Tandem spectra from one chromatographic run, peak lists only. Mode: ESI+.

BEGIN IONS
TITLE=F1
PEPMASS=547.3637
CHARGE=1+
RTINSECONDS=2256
95.0853 4
97.1010 1
107.0855 1
109.1007 3
121.1005 2
123.1166 3
135.1167 2
199.1685 94
210.1849 2
221.1511 1
227.1998 100
233.1496 1
377.1860 2
433.2488 3
489.3129 1
END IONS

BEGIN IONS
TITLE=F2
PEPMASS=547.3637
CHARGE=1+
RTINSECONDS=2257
199.1625 69
199.7799 6
211.2368 2
227.1950 92
227.8392 9
237.2553 2
418.3361 2
435.4138 2
471.6550 2
472.4297 2
473.4138 3
488.4890 5
489.4692 22
490.4806 4
492.4735 2
512.6959 2
513.4741 4
516.5255 12
529.5581 13
530.5760 39
531.4958 100
540.2252 2
END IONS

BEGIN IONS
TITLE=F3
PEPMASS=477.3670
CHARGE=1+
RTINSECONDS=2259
109.0545 4
140.1640 6
151.0916 5
223.2147 5
268.3002 4
323.3496 4
351.1624 3
361.2264 3
377.4271 3
403.2149 4
405.4128 3
417.4458 12
418.4852 4
419.4405 9
421.3707 21
431.3618 7
433.3946 7
435.3416 4
441.5160 16
445.4707 5
459.4354 100
460.4263 41
END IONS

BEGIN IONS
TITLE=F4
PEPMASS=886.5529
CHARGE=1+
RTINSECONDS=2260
227.2390 16
295.3287 7
361.2612 7
483.4659 7
485.2996 94
509.2325 100
549.3870 7
701.6935 20
730.5352 9
744.7483 7
799.6288 23
801.7539 7
812.6801 8
826.6265 15
827.6748 14
842.5017 8
844.0514 9
850.6864 6
854.6720 9
868.6053 51
869.2245 17
869.8434 16
END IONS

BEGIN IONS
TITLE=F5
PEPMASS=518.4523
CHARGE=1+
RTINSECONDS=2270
251.2210 6
277.2931 3
363.3818 10
389.4106 3
405.4116 2
406.3932 100
407.0459 6
462.5065 1
473.4643 2
500.5060 2
501.4694 2
END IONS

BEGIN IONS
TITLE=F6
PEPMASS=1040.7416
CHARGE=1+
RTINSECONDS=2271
227.1718 51
228.0141 1
255.2194 100
256.0164 4
271.1886 1
299.2883 1
359.3470 3
387.3683 3
425.2797 1
487.4295 2
515.4744 2
531.4279 2
541.5233 1
559.3581 2
575.6616 1
647.3846 1
769.5493 1
797.6554 1
1022.3187 1
1023.7797 19
END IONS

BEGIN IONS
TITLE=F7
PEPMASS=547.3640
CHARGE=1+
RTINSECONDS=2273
123.1356 5
237.1793 6
311.2851 5
373.4091 4
407.3792 5
459.4388 11
471.3398 8
473.4951 12
474.5054 4
483.5432 4
484.6927 6
487.4908 15
489.4738 13
491.4736 11
501.7284 5
503.3919 11
511.5693 8
515.5711 6
517.6201 4
528.4622 15
529.4949 100
530.4203 55
END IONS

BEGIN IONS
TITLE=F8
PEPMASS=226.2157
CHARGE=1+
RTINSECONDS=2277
81.1129 1
86.1188 30
97.9552 1
100.1185 28
123.1315 3
141.1119 14
142.0937 4
148.1207 1
150.1319 26
164.1045 2
166.0981 50
167.1609 100
170.1328 2
180.1873 6
190.2371 3
191.1745 21
192.2376 4
194.2458 2
198.2346 3
199.1029 2
209.1506 76
209.9803 3
END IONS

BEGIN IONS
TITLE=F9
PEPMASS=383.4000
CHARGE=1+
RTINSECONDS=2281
123.0839 4
125.1467 3
267.3199 4
268.2389 3
269.3033 3
271.2578 6
281.3028 5
285.3019 19
295.2601 4
309.2005 10
311.3086 6
319.3297 3
323.3474 17
324.3757 7
325.3480 6
327.3069 7
337.2611 4
341.3349 7
347.3718 10
355.3994 11
365.3553 100
366.3389 15
END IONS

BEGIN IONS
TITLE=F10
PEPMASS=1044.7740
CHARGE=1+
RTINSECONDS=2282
95.0853 2
109.1010 2
227.1998 96
228.2033 1
255.2309 100
256.2335 1
END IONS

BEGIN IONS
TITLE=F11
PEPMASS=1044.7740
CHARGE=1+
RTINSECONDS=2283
227.1802 55
228.2282 1
255.2290 100
256.0967 2
271.2410 4
299.2846 5
343.3831 1
359.2538 4
387.3670 4
403.3989 2
431.4654 1
773.7821 1
1027.7621 11
END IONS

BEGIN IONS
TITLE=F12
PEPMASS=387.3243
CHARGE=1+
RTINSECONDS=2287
135.1086 1
149.1355 1
173.0933 9
175.1984 1
187.0905 1
201.0833 100
203.0956 2
219.1308 9
243.3024 1
255.1709 2
261.1466 2
269.2897 2
285.3096 1
313.2180 2
329.3293 1
331.1864 3
351.4175 1
352.4012 5
369.2155 13
370.3225 26
371.0511 1
END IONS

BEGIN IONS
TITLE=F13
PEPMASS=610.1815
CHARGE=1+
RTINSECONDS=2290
147.0655 3
149.0445 50
167.0550 12
221.0838 54
223.0633 1
225.0421 8
239.0943 32
266.9981 15
268.9777 3
281.0504 29
285.0088 97
299.0609 46
326.9643 4
339.0377 3
341.0165 2
344.9756 15
355.0691 100
359.0273 3
373.0787 2
400.9834 29
415.0353 8
418.9940 17
END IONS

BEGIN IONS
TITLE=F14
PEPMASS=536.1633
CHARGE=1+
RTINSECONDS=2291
147.0654 4
149.0446 54
167.0551 13
221.0839 11
223.0631 9
225.0423 3
239.0943 6
281.0505 65
297.0814 2
299.0610 100
326.9646 5
341.0169 9
344.9756 20
355.0685 3
359.0276 15
415.0355 48
503.1064 3
END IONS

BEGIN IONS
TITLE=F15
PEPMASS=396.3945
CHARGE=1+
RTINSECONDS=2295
152.1122 1
214.2066 2
250.2867 1
276.2734 1
309.3302 2
323.3579 100
324.3768 8
325.3263 1
326.3672 1
337.3147 7
338.4156 5
340.3913 4
351.4223 3
354.3760 58
355.4368 2
360.3764 4
361.4451 2
364.4088 3
366.4384 2
378.3781 55
379.3042 12
380.1590 1
END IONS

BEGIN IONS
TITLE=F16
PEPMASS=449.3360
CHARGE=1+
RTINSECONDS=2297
123.0040 7
140.1721 2
179.2070 3
281.3257 3
291.3300 4
333.2945 2
337.4142 2
347.2931 3
348.4326 6
365.2862 3
375.3535 4
389.3704 10
391.4279 5
393.3973 8
403.4098 5
405.4114 2
407.4299 3
417.4590 3
419.5113 5
431.4179 100
432.4294 8
433.1996 7
END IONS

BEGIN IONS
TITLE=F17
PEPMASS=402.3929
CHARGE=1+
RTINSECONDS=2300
71.0703 7
85.0901 15
97.0931 21
99.1339 10
115.0696 100
123.1127 4
125.1463 8
127.1022 5
133.0529 5
139.1840 4
143.0489 5
151.0663 7
163.2011 4
191.1949 13
283.2388 9
295.2840 5
325.2678 4
344.3881 5
347.2330 5
367.2893 15
384.3213 33
385.2261 45
END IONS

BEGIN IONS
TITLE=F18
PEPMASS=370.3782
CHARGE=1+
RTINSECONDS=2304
97.1128 4
118.1100 5
123.1572 2
124.1393 2
137.1112 2
151.1771 2
227.2120 2
240.2611 2
282.2213 3
310.3777 7
311.1898 3
312.3521 2
324.3738 8
325.3701 18
326.3686 5
327.2523 2
328.2135 4
335.3288 2
338.4132 4
340.4188 6
352.3990 100
353.3232 26
END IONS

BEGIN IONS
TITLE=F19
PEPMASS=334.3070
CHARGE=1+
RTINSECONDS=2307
97.1272 12
99.1152 10
109.1410 14
127.1221 7
141.1770 5
149.1624 8
165.0035 6
167.1426 13
169.1087 14
171.1104 24
183.1675 12
187.1638 5
207.1693 8
238.1996 5
249.1446 7
267.1976 5
271.2005 6
274.2657 8
298.3470 9
299.3528 6
316.2323 100
317.1898 59
END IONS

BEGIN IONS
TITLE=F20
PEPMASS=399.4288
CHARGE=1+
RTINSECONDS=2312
111.1258 2
129.1101 10
199.0954 14
231.1873 15
255.2021 69
269.2715 3
273.2243 20
296.3675 5
299.2330 100
300.3230 3
311.3334 4
328.3926 3
338.4029 2
339.3153 4
340.3637 2
343.3479 5
353.3807 9
357.3549 3
363.2100 5
367.4476 3
381.3984 87
382.3620 8
END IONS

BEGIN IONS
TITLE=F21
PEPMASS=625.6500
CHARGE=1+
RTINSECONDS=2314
312.3558 54
313.3754 100
314.3732 59
341.4025 1
565.4232 2
567.6400 1
569.3615 4
593.5911 1
607.5150 6
608.4960 1
END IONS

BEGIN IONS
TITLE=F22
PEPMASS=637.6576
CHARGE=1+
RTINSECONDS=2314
91.9360 2
95.0612 2
106.8786 3
133.0851 3
138.0869 3
143.0505 2
163.0741 8
167.9124 3
181.0834 2
183.2247 3
183.9886 2
184.0719 8
313.6686 4
337.0219 5
393.0868 13
449.2409 3
469.1158 4
482.5316 2
525.1786 35
534.2845 3
581.2402 100
609.6426 2
END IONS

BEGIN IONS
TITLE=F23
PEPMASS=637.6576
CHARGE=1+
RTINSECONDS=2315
312.3147 18
313.2055 1
326.3597 100
513.5568 2
525.4033 1
563.3423 1
577.1949 2
579.5233 1
581.2960 35
582.3018 3
602.6166 1
605.5577 1
619.5138 6
620.5253 2
629.1694 3
END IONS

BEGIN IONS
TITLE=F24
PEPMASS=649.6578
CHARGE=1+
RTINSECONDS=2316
184.1216 2
255.1584 2
312.3578 100
338.3842 5
519.5132 2
533.5869 2
537.4065 2
546.9100 2
549.3792 2
560.7202 1
562.5163 1
565.2530 2
575.5014 4
589.4016 8
590.3109 4
591.6159 3
593.3144 4
613.6298 5
619.6777 2
631.5760 15
632.5848 12
633.5503 2
END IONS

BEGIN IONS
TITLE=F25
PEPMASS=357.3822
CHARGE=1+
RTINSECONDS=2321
114.9934 8
133.0504 2
225.1826 2
227.1045 4
231.1221 6
245.2171 22
257.1289 3
269.1136 3
283.0721 5
296.9193 9
301.3276 7
310.2982 5
311.2996 4
312.3315 100
315.1628 3
321.2299 3
325.2591 2
327.2881 4
329.3198 4
339.1641 44
340.1976 10
349.3248 2
END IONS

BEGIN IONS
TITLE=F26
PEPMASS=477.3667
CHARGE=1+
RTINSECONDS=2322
151.1283 5
195.2350 3
209.2546 9
249.1851 3
268.3311 4
335.3511 5
353.3637 3
363.2653 3
379.3229 4
403.2739 5
417.3042 5
418.7765 4
419.4520 7
421.2655 9
431.4338 4
433.5316 4
441.4576 9
445.4683 3
447.4632 3
459.4156 100
460.4243 27
469.1433 4
END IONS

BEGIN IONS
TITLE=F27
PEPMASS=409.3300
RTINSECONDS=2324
95.1105 3
109.1226 5
111.1519 3
123.1109 5
137.1212 5
151.1261 10
165.1853 5
193.1847 5
225.1771 5
267.3190 4
307.2398 4
309.2135 4
349.2949 11
351.4140 5
353.3001 4
363.3643 5
365.3686 4
373.4088 17
377.4102 5
390.4579 10
391.4012 100
392.3380 6
END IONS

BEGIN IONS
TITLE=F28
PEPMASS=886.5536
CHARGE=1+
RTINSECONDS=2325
383.2497 14
475.5315 17
485.3144 22
509.2825 19
525.2776 17
626.6034 23
688.4243 14
707.6121 13
760.4875 18
784.7484 13
798.5262 20
799.6776 35
801.7628 33
802.5488 13
813.3186 19
823.7454 17
826.7449 20
827.5444 67
842.9054 34
851.8103 22
868.6509 100
869.6472 29
END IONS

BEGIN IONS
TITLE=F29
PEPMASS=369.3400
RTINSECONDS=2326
81.0930 12
85.1065 5
95.0737 27
97.1208 21
109.1285 20
111.0981 18
123.1517 19
125.1125 15
137.1448 16
139.1232 5
151.1221 8
243.2740 5
281.0992 4
309.2775 5
313.3788 100
324.3867 73
327.2351 11
333.3748 5
340.4181 17
341.4151 95
351.3992 34
352.4025 6
END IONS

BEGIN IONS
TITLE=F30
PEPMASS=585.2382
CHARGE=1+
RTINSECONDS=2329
211.1721 27
339.9793 16
371.3264 4
475.4496 2
524.4714 1
525.4158 2
527.4554 2
528.3644 1
529.4716 1
549.5024 2
566.5225 8
567.6273 28
568.2813 100
569.1928 1
END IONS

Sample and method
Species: Homo sapiens
MS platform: LTQ Orbitrap Velos
Study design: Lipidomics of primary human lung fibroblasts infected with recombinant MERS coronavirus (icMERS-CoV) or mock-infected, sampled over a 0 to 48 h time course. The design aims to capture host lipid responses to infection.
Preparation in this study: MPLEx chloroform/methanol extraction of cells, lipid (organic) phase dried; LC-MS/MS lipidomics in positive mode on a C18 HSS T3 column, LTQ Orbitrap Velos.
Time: 0 h
Treatment: mock infection (control)
Material: primary lung fibroblasts
Method: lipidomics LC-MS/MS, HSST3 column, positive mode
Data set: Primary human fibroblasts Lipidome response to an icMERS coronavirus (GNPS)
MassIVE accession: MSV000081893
